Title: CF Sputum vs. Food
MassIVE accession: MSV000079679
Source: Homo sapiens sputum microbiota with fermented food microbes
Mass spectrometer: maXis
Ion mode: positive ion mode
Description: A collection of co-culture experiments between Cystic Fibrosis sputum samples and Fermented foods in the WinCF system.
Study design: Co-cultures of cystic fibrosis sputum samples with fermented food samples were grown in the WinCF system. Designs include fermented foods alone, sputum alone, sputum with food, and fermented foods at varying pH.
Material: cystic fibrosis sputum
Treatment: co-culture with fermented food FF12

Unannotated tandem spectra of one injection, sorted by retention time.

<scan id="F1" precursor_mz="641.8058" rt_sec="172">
<mz>143.123 152.056 171.107 197.096 204.084 212.106 381.156 390.684 423.219 458.164 471.720 472.225 505.143 556.751 557.257 557.405 557.755 569.726</mz>
<intensity>0.11 0.11 0.15 0.12 0.11 0.11 0.11 0.13 0.14 0.12 0.31 0.20 0.13 1.00 0.51 0.21 0.19 0.12</intensity>
</scan>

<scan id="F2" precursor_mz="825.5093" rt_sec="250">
<mz>155.077 183.150 227.173 230.163 284.125 286.141 314.167 329.190 369.212 397.209 429.182 486.255 487.260 488.257 599.347 623.377 736.454 825.504</mz>
<intensity>0.08 0.09 0.11 0.11 0.18 0.09 0.09 0.08 0.09 0.35 0.10 1.00 0.23 0.12 0.19 0.15 0.12 0.25</intensity>
</scan>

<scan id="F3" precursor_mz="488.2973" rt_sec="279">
<mz>110.066 114.038 128.013 145.104 156.084 185.089 198.065 200.082 218.123 268.878 277.887 335.073 335.186 348.946 373.046 412.112 442.987 488.295</mz>
<intensity>0.12 0.14 0.13 0.13 0.15 0.15 0.15 0.12 0.17 0.14 0.12 0.15 0.15 0.12 0.13 0.15 0.17 1.00</intensity>
</scan>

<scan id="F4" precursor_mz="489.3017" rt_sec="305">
<mz>83.053 98.020 110.076 115.087 159.116 176.117 195.083 209.135 244.180 332.919 354.149 354.179 413.263 414.268 417.140 444.252 470.289 489.299</mz>
<intensity>0.18 0.14 0.14 0.19 0.14 0.22 0.14 0.16 0.15 0.15 0.18 0.15 0.46 0.20 0.14 0.14 0.58 1.00</intensity>
</scan>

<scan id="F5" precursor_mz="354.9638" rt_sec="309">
<mz>52.956 105.034 146.995 152.153 168.995 169.998 172.114 182.140 190.096 194.073 195.083 211.149 230.134 246.031 257.116 258.975 313.200 353.234</mz>
<intensity>0.06 0.13 0.06 0.06 1.00 0.10 0.08 0.06 0.07 0.06 0.12 0.06 0.06 0.08 0.06 0.06 0.06 0.11</intensity>
</scan>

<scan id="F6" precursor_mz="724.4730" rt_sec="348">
<mz>123.045 142.945 209.046 212.112 223.119 294.835 323.095 365.096 401.130 437.193 437.782 438.194 438.322 439.198 513.803 533.168 547.175 639.148</mz>
<intensity>0.05 0.06 0.06 0.06 0.06 0.06 0.06 0.07 0.07 1.00 0.05 0.27 0.06 0.10 0.06 0.05 0.06 0.07</intensity>
</scan>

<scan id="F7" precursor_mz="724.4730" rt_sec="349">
<mz>239.082 288.293 305.237 306.969 310.272 334.830 368.206 428.161 437.137 437.194 437.253 438.197 439.203 481.084 489.228 580.074 632.767 721.486</mz>
<intensity>0.06 0.07 0.06 0.07 0.06 0.07 0.06 0.07 0.06 1.00 0.11 0.36 0.12 0.06 0.06 0.06 0.07 0.06</intensity>
</scan>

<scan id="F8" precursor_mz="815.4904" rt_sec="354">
<mz>135.006 142.938 164.936 180.889 184.072 184.109 185.076 207.992 303.230 400.844 401.188 402.194 417.157 419.240 420.239 423.179 457.148 537.120</mz>
<intensity>0.10 0.34 0.09 0.10 0.47 0.10 0.16 0.09 0.17 0.10 0.11 0.14 0.24 1.00 0.41 0.25 0.09 0.20</intensity>
</scan>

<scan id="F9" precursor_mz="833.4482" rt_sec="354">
<mz>126.053 142.935 159.096 184.071 189.160 285.235 364.204 419.251 423.177 426.813 437.191 438.199 439.194 451.196 521.160 522.609 586.151 802.322</mz>
<intensity>0.09 0.10 0.09 0.29 0.09 0.08 0.08 0.13 0.14 0.08 1.00 0.26 0.12 0.08 0.10 0.09 0.09 0.09</intensity>
</scan>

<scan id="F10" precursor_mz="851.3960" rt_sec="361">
<mz>142.940 288.285 297.912 335.190 361.285 418.155 422.312 427.179 436.784 437.195 438.196 565.082 575.506 591.549 662.626 717.338 761.894 835.811</mz>
<intensity>0.08 0.06 0.06 0.06 0.06 0.06 0.06 0.06 0.06 1.00 0.38 0.06 0.07 0.06 0.19 0.09 0.07 0.07</intensity>
</scan>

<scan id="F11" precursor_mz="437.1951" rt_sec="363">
<mz>81.069 107.012 123.953 129.102 135.046 153.032 188.106 205.195 247.002 270.031 310.091 313.862 322.003 327.030 365.321 400.227 419.177 437.195</mz>
<intensity>0.06 0.07 0.07 0.08 0.09 0.08 0.08 0.07 0.07 0.07 0.07 0.07 0.07 0.08 0.07 0.09 0.08 1.00</intensity>
</scan>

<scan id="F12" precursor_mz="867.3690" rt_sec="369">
<mz>437.195 438.196 453.168 453.254 454.172 455.169 456.172</mz>
<intensity>0.02 0.03 1.00 0.05 0.30 0.11 0.03</intensity>
</scan>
